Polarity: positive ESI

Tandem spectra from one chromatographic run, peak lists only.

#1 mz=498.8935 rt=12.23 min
#M/Z;Int.
226.951;100.0
225.052;13.5
362.928;10.8
283.175;9.4
361.027;5.3
294.937;4.6
294.926;4.6
441.302;4.5
293.044;3.8
225.069;3.5
362.959;3.3
225.083;3.2
320.924;3.1
295.964;3.0

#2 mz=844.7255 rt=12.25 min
#M/Z;Int.
226.950;100.0
844.738;36.9
547.477;32.4
362.926;24.0
288.922;19.1
548.494;17.1
294.928;15.8
430.912;12.5
599.511;12.5
198.954;12.0
548.464;11.5
599.489;10.2
226.973;8.7
487.905;8.2

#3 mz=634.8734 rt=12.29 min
#M/Z;Int.
226.951;100.0
362.927;52.0
430.912;44.6
225.054;22.9
362.951;16.1
225.040;15.1
361.029;12.6
294.939;11.3
242.921;10.1
471.870;8.8
242.917;7.5
216.937;7.2
208.883;6.9
430.851;6.9

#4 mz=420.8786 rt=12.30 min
#M/Z;Int.
226.951;100.0
216.925;77.4
239.154;22.5
195.126;16.3
216.968;16.3
322.969;15.4
218.917;15.1
225.054;11.6
238.987;11.3
419.256;11.3
305.027;11.0
320.938;11.0
284.914;10.1
271.795;9.8

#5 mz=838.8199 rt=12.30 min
#M/Z;Int.
226.952;100.0
226.977;17.0
362.921;10.5
702.863;10.4
566.886;10.2
294.939;9.1
430.913;8.6
634.861;8.3
498.901;7.8
218.917;7.7
242.928;7.4
306.893;6.0
524.913;5.9
568.892;5.5

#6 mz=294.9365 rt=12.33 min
#M/Z;Int.
226.952;100.0
225.052;92.0
203.069;28.2
282.043;18.6
231.174;17.6
201.081;15.4
226.982;15.4
199.041;14.9
226.883;14.9
281.064;14.9
206.953;14.4
261.000;14.4
292.224;14.4
231.213;13.8

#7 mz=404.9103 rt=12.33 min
#M/Z;Int.
200.954;100.0
285.227;24.2
202.989;23.2
373.113;23.2
271.064;19.5
267.146;18.9
269.886;18.9
346.246;18.4
219.898;17.4
226.957;17.4
201.044;16.8
361.010;16.3
361.391;16.3
265.046;15.8

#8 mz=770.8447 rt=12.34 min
#M/Z;Int.
226.952;100.0
362.923;10.9
430.916;10.2
242.927;8.8
362.939;8.6
498.888;8.6
198.956;6.2
498.910;6.1
218.922;5.9
200.954;5.3
226.981;5.1
634.872;4.9
411.934;4.6
426.003;4.6

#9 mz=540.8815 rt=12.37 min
#M/Z;Int.
200.954;100.0
226.950;93.7
336.925;80.5
327.200;58.6
226.967;24.1
336.947;20.1
404.907;18.8
467.792;18.3
402.911;16.5
220.934;15.5
335.028;15.0
407.021;15.0
229.218;13.7
265.047;13.2

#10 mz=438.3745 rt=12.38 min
#M/Z;Int.
239.149;100.0
232.908;24.0
226.953;23.2
240.143;13.7
301.217;10.7
195.125;10.5
240.154;9.2
326.956;8.4
284.917;7.7
300.884;7.7
286.915;7.3
275.213;7.1
361.036;7.1
344.843;6.7

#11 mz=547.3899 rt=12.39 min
#M/Z;Int.
305.140;100.0
226.953;44.8
323.152;21.5
225.053;12.3
489.806;9.9
522.058;9.8
200.947;7.5
288.918;7.2
318.790;6.8
282.968;5.8
323.089;5.8
216.920;5.5
430.908;5.5
198.977;5.3

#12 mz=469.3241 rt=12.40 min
#M/Z;Int.
245.119;100.0
283.173;97.3
469.329;63.5
246.125;36.8
200.948;26.3
284.176;23.3
262.935;19.9
247.111;19.6
239.134;17.9
226.950;17.2
336.933;17.2
226.893;15.2
299.059;13.2
372.888;12.5

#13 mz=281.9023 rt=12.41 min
#M/Z;Int.
280.097;100.0
250.180;29.7
203.072;25.8
279.091;13.5
280.119;13.2
265.154;11.3
265.186;11.0
226.181;10.6
234.118;10.3
245.076;10.3
197.033;10.0
262.072;9.7
201.922;9.4
220.039;9.4

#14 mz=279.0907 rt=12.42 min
#M/Z;Int.
201.045;100.0
219.061;18.5
236.036;10.8
203.061;10.3
205.014;9.1
229.079;8.3
202.999;8.1
239.068;7.3
243.079;6.9
225.081;6.3
205.035;5.9
220.039;5.7
218.027;5.5
202.065;5.3

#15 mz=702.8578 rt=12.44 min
#M/Z;Int.
226.951;100.0
430.916;39.1
362.924;37.2
566.885;14.1
498.905;13.3
226.986;11.5
498.835;10.2
455.987;9.0
200.951;8.7
226.060;8.7
226.973;8.5
225.050;8.3
431.911;7.7
498.830;7.6

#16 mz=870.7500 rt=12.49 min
#M/Z;Int.
226.951;100.0
573.484;70.5
870.763;45.8
599.495;23.4
263.240;20.4
599.514;19.5
362.929;19.4
574.482;13.9
242.926;13.7
573.525;12.6
392.892;10.5
600.514;10.5
262.921;9.4
294.876;9.4

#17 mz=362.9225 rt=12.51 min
#M/Z;Int.
226.950;100.0
225.054;36.2
226.974;20.7
225.085;10.5
225.070;8.1
251.046;7.6
253.063;7.2
309.890;7.2
289.168;6.3
361.342;6.3
208.892;6.1
246.935;6.1
293.028;6.1
197.991;5.9

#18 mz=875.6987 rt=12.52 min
#M/Z;Int.
226.952;100.0
430.915;16.3
242.927;16.1
294.938;15.9
336.924;14.3
472.912;9.3
461.979;8.8
334.920;8.6
595.482;8.5
872.750;8.5
198.952;8.1
198.973;8.0
284.957;7.8
761.006;7.8

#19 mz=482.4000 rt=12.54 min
#M/Z;Int.
283.176;100.0
226.952;56.6
283.201;23.9
387.990;23.6
227.967;13.8
288.918;13.2
422.971;12.4
465.385;12.1
255.237;11.2
440.291;10.9
365.975;10.6
352.923;9.5
463.472;9.5
472.892;9.5

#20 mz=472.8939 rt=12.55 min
#M/Z;Int.
200.953;100.0
336.928;51.6
226.955;51.2
294.921;33.1
200.968;30.3
267.097;28.7
413.267;28.7
203.074;23.2
306.898;22.4
208.896;20.9
216.933;20.1
414.274;20.1
225.056;19.3
311.048;17.7

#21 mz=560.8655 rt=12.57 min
#M/Z;Int.
226.949;100.0
288.922;73.8
225.054;40.2
220.935;23.8
356.915;20.8
200.955;16.4
327.028;13.8
361.033;13.1
312.935;11.7
226.050;11.5
267.102;11.5
424.942;11.5
422.988;11.2
226.970;10.5

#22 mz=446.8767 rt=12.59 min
#M/Z;Int.
242.928;100.0
445.351;43.4
305.958;33.6
218.912;31.2
205.007;30.3
324.961;27.9
237.222;26.2
262.932;26.2
372.992;26.2
407.961;26.2
430.285;26.2
310.938;25.4
318.973;25.4
340.869;25.4

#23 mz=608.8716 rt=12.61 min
#M/Z;Int.
200.953;100.0
226.949;95.7
336.935;47.5
472.909;36.4
242.930;31.6
404.917;28.8
225.053;26.8
288.915;22.5
267.100;21.7
288.925;21.7
362.925;21.2
362.947;18.9
272.939;16.7
226.974;15.7

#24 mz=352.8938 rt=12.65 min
#M/Z;Int.
216.928;100.0
218.864;41.9
213.063;27.1
203.035;25.6
307.137;25.6
237.930;23.3
292.135;23.3
258.966;22.5
259.915;22.5
220.932;21.7
351.200;21.7
302.862;20.9
198.888;20.2
283.944;20.2

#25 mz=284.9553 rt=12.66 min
#M/Z;Int.
245.121;100.0
252.224;67.4
226.070;65.2
225.155;63.1
212.134;58.7
205.187;56.5
199.045;52.2
210.046;52.2
241.238;52.2
268.846;50.0
207.033;47.8
266.292;47.8
283.201;47.8
222.969;45.7

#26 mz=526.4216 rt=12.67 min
#M/Z;Int.
226.953;100.0
327.198;97.7
225.053;37.1
200.953;27.9
526.428;22.6
411.101;21.6
327.225;17.4
257.256;15.4
409.031;14.8
469.322;14.8
360.957;14.4
411.964;14.4
383.025;14.1
456.923;13.8

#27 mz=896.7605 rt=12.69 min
#M/Z;Int.
226.951;100.0
599.504;77.9
600.517;21.9
263.240;21.5
896.750;17.0
226.981;13.0
242.930;12.2
430.910;11.9
288.920;10.2
362.928;9.7
216.921;8.3
200.954;7.2
420.886;6.5
253.942;5.9

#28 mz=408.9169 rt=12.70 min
#M/Z;Int.
195.121;100.0
204.957;26.5
272.943;23.7
226.965;16.1
212.902;15.9
406.333;15.0
196.126;14.2
379.020;13.4
202.993;12.5
226.952;12.3
393.325;12.0
220.937;11.4
277.181;11.1
198.958;9.7

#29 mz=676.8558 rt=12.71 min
#M/Z;Int.
226.954;100.0
336.926;36.6
404.915;35.5
253.947;17.6
200.963;16.7
227.954;16.0
540.880;14.8
495.264;14.3
198.958;13.4
200.950;13.2
472.912;12.7
361.023;12.4
663.459;11.8
204.062;10.3

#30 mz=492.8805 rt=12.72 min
#M/Z;Int.
288.922;100.0
226.952;37.6
225.054;23.8
220.936;17.5
356.909;16.6
331.923;13.5
327.016;13.1
232.909;12.4
355.835;11.7
293.038;10.3
472.766;9.6
290.869;9.3
220.971;9.1
423.832;9.1

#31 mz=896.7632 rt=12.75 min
#M/Z;Int.
599.504;100.0
896.766;64.7
600.506;48.9
226.952;22.7
263.237;19.3
601.513;8.6
337.274;7.6
879.741;7.6
245.228;5.8
601.540;4.9
264.239;4.6
430.914;4.5
319.263;4.3
880.761;3.9

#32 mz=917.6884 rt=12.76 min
#M/Z;Int.
226.954;100.0
226.974;14.1
362.925;14.0
430.913;9.2
216.917;8.1
336.931;6.5
281.899;6.2
198.954;5.7
227.952;5.7
294.931;5.5
294.947;5.5
397.914;5.5
403.073;5.4
656.923;5.0

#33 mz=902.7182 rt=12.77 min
#M/Z;Int.
902.732;100.0
621.482;27.3
599.500;17.6
622.491;10.0
226.953;8.8
600.504;8.4
601.518;4.4
303.228;4.1
600.530;2.9
623.489;2.9
899.796;2.4
362.928;2.3
263.232;2.2
899.762;1.8

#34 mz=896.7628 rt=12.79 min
#M/Z;Int.
599.503;100.0
896.771;48.9
600.507;39.6
263.237;16.2
601.509;10.4
337.274;6.7
226.950;6.1
245.227;5.0
264.239;5.0
879.743;4.4
599.606;2.3
319.264;2.0

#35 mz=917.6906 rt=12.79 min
#M/Z;Int.
917.703;100.0
226.952;11.6
226.969;2.2
309.279;1.4
777.760;1.1
623.829;1.0
352.962;0.9
362.932;0.9
242.923;0.9
534.881;0.9
798.034;0.9
890.826;0.9
267.922;0.8
602.762;0.8

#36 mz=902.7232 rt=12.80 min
#M/Z;Int.
902.732;100.0
621.485;28.7
599.507;21.2
622.487;11.7
600.504;9.6
226.951;7.3
601.507;5.5
303.229;4.7
602.508;3.9
263.239;3.4
621.525;3.3
621.554;2.1
600.550;1.8
899.786;1.7

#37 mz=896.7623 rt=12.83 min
#M/Z;Int.
599.505;100.0
896.771;52.9
600.508;41.8
263.238;19.6
601.512;10.1
337.273;7.8
879.745;7.0
245.226;6.4
880.752;3.6
264.242;2.8
226.952;2.4
319.260;2.2

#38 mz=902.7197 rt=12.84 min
#M/Z;Int.
902.729;100.0
621.485;29.9
599.503;22.5
622.488;12.4
600.510;11.3
601.509;4.6
226.952;3.7
623.491;3.2
899.767;2.7
263.236;2.6
621.526;2.6
602.512;2.4
303.229;1.9
600.548;1.7

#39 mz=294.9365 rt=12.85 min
#M/Z;Int.
225.055;100.0
226.952;51.7
225.085;18.6
226.055;12.9
216.182;9.4
225.100;9.1
203.063;8.6
219.025;8.0
227.067;7.7
222.049;7.1
203.074;6.9
204.074;6.9
226.969;6.9
227.954;6.9

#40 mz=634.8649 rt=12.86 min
#M/Z;Int.
226.951;100.0
362.926;59.5
430.913;53.3
225.052;24.0
361.030;21.5
294.935;9.8
498.907;8.0
294.948;7.4
304.893;7.3
226.979;6.5
397.865;6.5
492.874;6.4
392.979;6.0
456.868;6.0

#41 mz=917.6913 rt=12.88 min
#M/Z;Int.
917.700;100.0
226.952;5.7
362.923;1.5
226.972;1.0
242.938;1.0
430.931;0.6
430.916;0.6
778.994;0.5
458.025;0.5

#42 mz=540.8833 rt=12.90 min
#M/Z;Int.
200.953;100.0
336.920;92.5
226.950;58.9
327.204;47.0
225.070;22.6
336.957;16.4
346.927;13.6
335.028;13.0
489.811;12.8
400.793;12.1
366.982;11.9
198.959;11.5
407.025;11.5
315.196;10.9

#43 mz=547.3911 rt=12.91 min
#M/Z;Int.
305.138;100.0
226.951;24.9
323.150;18.2
306.142;16.9
305.170;12.3
361.032;7.9
272.944;6.8
410.909;6.7
200.956;6.6
398.840;6.5
471.795;6.3
435.048;5.7
489.814;5.5
254.978;5.3

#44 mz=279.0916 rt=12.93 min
#M/Z;Int.
279.094;100.0
201.049;18.1
219.056;9.6
201.091;3.8
201.066;3.7
221.117;3.1
198.010;1.9
220.021;1.9
202.056;1.9
196.074;1.7
243.106;1.7
250.183;1.7
219.209;1.6
221.064;1.6

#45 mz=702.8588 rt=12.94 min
#M/Z;Int.
226.952;100.0
430.914;60.9
225.056;22.6
362.928;17.8
498.912;11.3
566.886;10.0
361.029;8.3
431.909;8.2
551.023;5.2
395.002;4.9
228.949;4.7
378.914;4.6
610.056;4.5
497.008;4.4

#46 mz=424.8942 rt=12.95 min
#M/Z;Int.
245.118;100.0
203.070;26.4
288.917;22.7
220.939;14.4
239.147;13.6
246.118;13.1
245.139;11.4
220.949;9.7
226.951;4.5
263.121;4.2
355.014;4.2
203.047;4.1
218.920;4.0
222.937;3.9

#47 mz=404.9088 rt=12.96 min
#M/Z;Int.
200.950;100.0
226.958;73.6
195.122;71.4
226.943;58.6
225.052;36.4
195.138;23.6
232.932;23.6
275.892;22.1
304.949;22.1
200.866;21.4
352.964;21.4
373.731;21.4
314.866;20.7
201.005;20.0

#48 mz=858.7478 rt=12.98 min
#M/Z;Int.
858.752;100.0
561.484;78.2
226.951;69.6
599.503;47.4
562.484;36.2
562.519;19.3
600.482;13.5
600.492;12.0
263.237;11.6
362.928;9.0
430.908;8.9
841.723;8.9
601.503;7.2
200.951;7.1

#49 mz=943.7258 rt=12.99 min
#M/Z;Int.
226.951;100.0
430.915;26.9
923.781;25.0
306.250;17.6
242.924;16.9
256.956;16.1
622.487;15.9
305.250;13.3
642.518;12.9
227.954;12.0
362.926;11.7
599.501;11.0
923.754;11.0
621.477;10.6

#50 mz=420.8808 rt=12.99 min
#M/Z;Int.
226.953;100.0
216.923;64.5
226.982;40.5
218.915;30.3
355.011;22.0
355.005;21.4
239.143;19.7
220.939;17.8
245.119;14.8
225.055;13.8
376.996;13.8
331.199;11.5
198.961;10.9
229.144;10.5

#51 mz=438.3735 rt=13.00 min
#M/Z;Int.
239.149;100.0
232.908;38.2
240.164;27.4
195.123;23.6
240.153;19.0
306.141;17.2
300.894;16.8
246.942;12.6
242.921;12.1
322.888;12.1
284.980;9.9
300.908;9.7
225.050;9.3
226.954;9.1

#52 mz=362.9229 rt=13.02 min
#M/Z;Int.
226.952;100.0
225.054;52.1
323.953;17.5
228.959;13.6
294.911;12.8
213.145;8.1
227.098;8.1
213.949;7.9
217.025;7.7
268.903;7.4
327.250;7.4
228.169;7.2
259.989;6.9
265.041;6.9

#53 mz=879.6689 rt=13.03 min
#M/Z;Int.
879.680;100.0
226.953;90.9
430.915;26.2
242.924;17.3
472.904;16.6
294.937;13.9
430.931;11.6
498.898;11.1
361.026;9.1
384.858;8.7
284.970;8.6
272.940;8.2
532.878;8.2
436.883;7.8

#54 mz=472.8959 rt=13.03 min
#M/Z;Int.
200.953;100.0
226.954;51.0
294.922;29.8
225.054;17.2
311.038;16.9
379.028;16.2
267.102;14.7
194.873;13.5
272.942;12.6
339.161;12.6
320.879;11.5
336.941;9.5
265.042;8.6
352.913;8.6

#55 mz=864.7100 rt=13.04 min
#M/Z;Int.
864.714;100.0
226.952;83.9
621.481;20.1
583.471;15.8
362.920;14.1
561.496;13.7
242.923;13.4
561.480;12.8
430.912;12.5
288.920;10.5
200.956;10.0
225.072;7.8
198.960;7.5
562.501;7.4

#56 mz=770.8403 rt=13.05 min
#M/Z;Int.
226.953;100.0
430.915;19.5
225.053;18.9
498.906;18.5
566.890;13.9
362.930;11.2
362.944;6.2
242.928;5.9
492.881;5.9
634.935;5.9
267.928;5.7
366.992;5.3
361.033;5.2
634.873;5.2

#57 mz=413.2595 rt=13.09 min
#M/Z;Int.
226.952;100.0
220.931;31.2
345.069;30.7
231.082;24.9
304.947;17.5
300.937;16.9
205.081;16.4
217.054;16.4
258.995;16.4
301.146;16.4
396.345;16.4
207.178;15.9
213.130;15.9
292.030;15.9

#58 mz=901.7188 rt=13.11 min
#M/Z;Int.
901.724;100.0
226.953;49.9
621.484;15.8
599.500;13.8
622.488;11.2
430.913;9.8
599.506;9.7
599.491;9.6
601.513;9.3
226.968;8.3
362.924;6.7
600.529;6.4
361.028;5.3
306.897;4.9

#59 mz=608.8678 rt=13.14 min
#M/Z;Int.
404.911;100.0
226.951;94.8
200.951;62.0
336.929;44.3
336.943;33.5
225.055;32.3
242.926;26.7
198.955;23.6
403.072;22.2
335.031;18.4
288.929;17.9
361.022;17.2
336.913;16.7
404.933;16.5

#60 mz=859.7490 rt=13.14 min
#M/Z;Int.
226.954;100.0
561.490;57.7
859.753;27.9
362.930;26.8
242.925;24.7
561.518;16.5
585.485;15.7
430.912;13.9
263.242;13.6
599.504;13.6
216.928;12.7
599.529;12.5
600.505;11.6
599.487;11.4

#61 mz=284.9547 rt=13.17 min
#M/Z;Int.
225.049;100.0
252.146;40.5
247.173;39.3
231.211;38.1
220.132;36.9
226.082;35.7
245.122;35.7
224.129;34.5
245.153;33.4
283.139;33.4
251.124;32.1
217.014;31.0
226.959;31.0
241.179;31.0

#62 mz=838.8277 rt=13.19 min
#M/Z;Int.
226.951;100.0
362.923;23.3
702.861;13.5
634.866;13.2
363.927;7.7
294.939;7.5
253.941;7.4
770.860;6.4
430.918;6.3
242.928;6.0
703.882;5.9
198.957;5.4
225.061;5.4
270.979;4.8

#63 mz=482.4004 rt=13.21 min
#M/Z;Int.
283.177;100.0
226.953;50.7
284.176;24.1
465.383;22.3
225.056;16.3
387.973;10.7
200.956;9.5
482.405;9.3
345.071;8.2
284.187;7.6
385.933;7.6
465.332;7.6
226.934;7.2
413.358;7.2

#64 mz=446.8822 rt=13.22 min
#M/Z;Int.
226.952;100.0
242.922;62.5
242.909;28.9
308.922;26.5
208.951;23.2
226.970;22.8
200.948;22.3
373.836;19.4
350.956;18.0
412.332;18.0
199.127;16.1
327.205;16.1
391.274;15.6
241.179;15.2

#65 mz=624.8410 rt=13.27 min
#M/Z;Int.
226.951;100.0
424.899;18.1
420.897;15.7
225.055;14.9
362.927;14.9
216.924;13.3
200.959;13.0
430.916;11.9
327.014;11.8
265.046;10.1
352.900;10.1
288.920;9.8
216.944;9.4
361.026;8.7

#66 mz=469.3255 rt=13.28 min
#M/Z;Int.
245.117;100.0
469.319;40.3
283.177;28.7
246.120;23.9
200.953;22.7
284.178;19.3
294.928;18.6
294.915;17.0
226.944;14.5
245.151;12.1
247.119;9.2
334.911;8.9
413.265;8.0
262.920;7.8

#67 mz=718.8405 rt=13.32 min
#M/Z;Int.
226.952;100.0
200.952;29.2
225.050;19.5
430.910;16.6
362.924;14.3
198.956;13.6
582.874;13.1
378.901;10.4
288.923;9.2
582.856;8.9
454.860;8.7
494.065;8.3
378.937;7.8
647.913;7.6

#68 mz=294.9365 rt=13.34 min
#M/Z;Int.
226.949;100.0
226.053;47.9
203.070;27.0
225.052;24.5
293.243;19.8
225.075;18.6
227.948;16.8
199.028;15.6
252.951;15.6
205.114;14.4
215.180;13.8
219.213;13.8
225.086;13.8
277.108;13.8

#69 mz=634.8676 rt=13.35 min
#M/Z;Int.
226.953;100.0
362.931;63.3
430.909;61.7
225.052;21.6
498.899;17.6
227.956;16.4
361.029;16.0
294.938;11.8
363.927;8.7
294.955;8.4
232.918;8.3
362.025;7.3
454.939;6.6
226.975;6.4

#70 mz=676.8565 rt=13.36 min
#M/Z;Int.
226.952;100.0
200.948;37.4
472.909;31.8
362.923;30.5
336.931;26.1
540.896;19.0
311.037;16.9
408.916;15.9
404.916;14.1
361.039;13.3
542.968;13.3
294.926;13.1
495.268;13.1
608.922;13.1

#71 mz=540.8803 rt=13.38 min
#M/Z;Int.
336.928;100.0
200.953;70.4
226.951;59.5
327.202;34.3
288.928;17.5
335.024;16.8
404.909;15.8
243.233;13.5
362.924;13.1
337.935;12.7
288.923;11.7
430.928;10.3
407.015;9.7
226.989;9.4

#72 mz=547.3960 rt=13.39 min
#M/Z;Int.
305.139;100.0
226.957;39.8
306.145;31.1
323.146;24.0
216.920;11.2
318.789;10.0
362.931;9.4
288.915;9.2
225.057;8.8
211.021;8.4
522.058;8.2
471.789;8.0
242.922;7.8
361.035;7.5

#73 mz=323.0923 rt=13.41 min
#M/Z;Int.
245.113;100.0
245.147;42.6
241.198;32.4
255.910;31.5
305.128;29.6
280.267;27.8
197.132;26.9
199.949;25.9
211.911;25.9
253.909;25.9
246.115;25.0
281.966;25.0
275.945;24.1
225.911;22.2

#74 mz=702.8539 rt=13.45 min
#M/Z;Int.
226.952;100.0
430.910;30.6
362.920;17.1
225.053;14.5
566.898;9.7
361.025;9.1
498.914;8.5
288.928;8.0
293.045;6.2
294.946;5.8
265.044;5.4
362.961;5.2
430.957;4.9
537.498;4.7

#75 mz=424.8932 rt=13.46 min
#M/Z;Int.
245.118;100.0
203.072;17.2
246.118;15.5
245.143;13.6
220.934;10.4
288.925;10.2
247.122;6.2
239.147;6.1
357.146;4.4
263.128;3.7
239.163;3.6
226.952;3.3
218.918;3.3
226.965;2.5

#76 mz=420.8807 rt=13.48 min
#M/Z;Int.
216.925;100.0
226.953;81.2
226.967;20.3
223.159;19.5
218.922;16.9
214.011;12.6
308.937;12.6
392.162;12.6
226.109;11.9
270.971;11.9
287.922;11.5
352.101;11.5
218.011;11.1
241.072;11.1

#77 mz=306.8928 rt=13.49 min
#M/Z;Int.
245.121;100.0
213.107;27.9
247.115;27.9
200.987;26.1
241.861;26.1
240.915;25.2
205.999;21.6
305.131;21.6
246.120;20.7
255.984;20.7
203.122;19.8
219.867;19.8
233.156;19.8
235.133;19.8

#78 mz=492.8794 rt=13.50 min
#M/Z;Int.
288.923;100.0
225.054;27.4
226.951;24.9
300.935;9.5
361.024;9.5
249.067;8.1
396.921;8.1
356.909;7.3
216.929;6.8
218.922;6.8
265.039;6.8
290.876;6.6
331.013;6.3
226.982;5.4

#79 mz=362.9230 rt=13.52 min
#M/Z;Int.
226.951;100.0
225.053;35.2
226.893;18.9
226.999;16.3
227.050;15.8
345.267;8.8
336.986;8.6
251.043;8.3
267.074;8.0
307.070;8.0
227.973;7.8
195.134;7.5
257.038;7.5
263.034;7.5

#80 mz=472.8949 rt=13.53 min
#M/Z;Int.
200.952;100.0
336.924;31.1
226.951;16.6
226.891;15.3
270.974;14.0
200.971;13.7
407.015;9.5
346.822;7.2
357.048;7.0
405.956;6.3
200.996;5.9
222.862;5.9
311.040;5.9
320.311;5.9

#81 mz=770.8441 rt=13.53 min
#M/Z;Int.
226.952;100.0
430.915;20.6
225.058;15.2
498.902;14.7
634.872;13.8
362.928;13.6
242.925;9.0
566.882;8.3
294.937;7.2
362.964;6.3
216.931;6.2
216.926;5.3
216.920;5.2
243.943;4.9

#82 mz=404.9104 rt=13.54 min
#M/Z;Int.
200.953;100.0
195.124;30.9
225.052;20.9
265.049;14.9
226.941;13.1
385.368;12.4
217.189;11.7
303.929;11.0
345.278;10.6
342.278;10.3
235.147;9.9
275.935;9.9
277.960;9.9
311.037;9.9

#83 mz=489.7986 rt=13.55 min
#M/Z;Int.
226.954;100.0
288.922;98.9
216.920;85.5
216.930;74.9
226.967;50.8
218.924;49.2
225.054;39.7
200.947;25.7
316.973;25.7
457.883;23.5
218.910;22.9
226.982;21.8
352.895;21.8
226.059;21.2

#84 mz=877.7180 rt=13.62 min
#M/Z;Int.
877.725;100.0
226.951;32.8
575.501;14.6
597.487;11.5
600.499;8.3
621.470;7.4
599.500;6.8
430.910;5.6
874.771;5.1
576.512;4.9
598.483;4.4
577.510;4.2
362.944;4.0
362.924;3.4

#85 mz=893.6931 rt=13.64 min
#M/Z;Int.
226.952;100.0
362.929;24.9
242.923;21.6
216.923;12.4
288.919;11.7
352.902;11.1
284.959;10.1
198.955;9.2
395.000;8.6
329.249;7.9
293.961;7.1
498.905;7.1
702.859;7.1
567.890;7.0

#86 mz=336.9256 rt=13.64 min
#M/Z;Int.
245.119;100.0
200.955;44.2
246.120;42.5
254.923;35.0
295.931;31.7
225.055;30.0
199.184;29.2
321.306;27.5
261.106;26.7
322.886;26.7
208.885;25.0
254.907;25.0
226.132;24.2
240.872;24.2

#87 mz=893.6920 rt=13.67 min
#M/Z;Int.
893.701;100.0
226.951;16.2
362.927;4.2
430.913;4.0
200.952;2.3
272.943;1.7
516.978;1.7
242.924;1.3
227.951;1.2
336.938;1.1
566.896;1.1
569.729;1.1
664.355;1.0
700.882;1.0

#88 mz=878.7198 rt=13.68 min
#M/Z;Int.
878.733;100.0
597.485;23.0
575.504;18.6
621.483;12.9
576.507;10.4
226.951;10.3
599.505;8.9
598.490;7.2
577.510;6.0
600.512;4.4
601.506;4.1
621.507;3.7
875.786;3.6
622.494;3.1

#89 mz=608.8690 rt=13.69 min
#M/Z;Int.
226.952;100.0
336.926;81.4
200.954;45.9
225.055;27.5
404.909;20.9
472.897;19.2
311.042;12.8
429.016;10.8
267.089;9.1
404.936;8.9
200.970;8.3
379.019;8.2
540.878;8.0
288.920;7.6

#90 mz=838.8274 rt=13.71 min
#M/Z;Int.
226.951;100.0
566.884;20.0
430.921;12.9
634.882;12.9
294.935;12.6
361.029;11.5
200.949;10.8
227.951;10.8
498.905;10.6
362.930;9.4
226.974;8.2
198.959;8.1
566.902;8.1
352.896;7.9

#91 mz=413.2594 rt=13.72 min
#M/Z;Int.
345.076;100.0
226.953;58.6
225.056;42.9
301.134;38.4
226.974;29.8
275.889;25.2
216.926;22.7
302.953;21.7
384.002;21.7
301.148;21.2
210.097;18.7
231.071;17.7
346.990;17.7
232.909;16.7
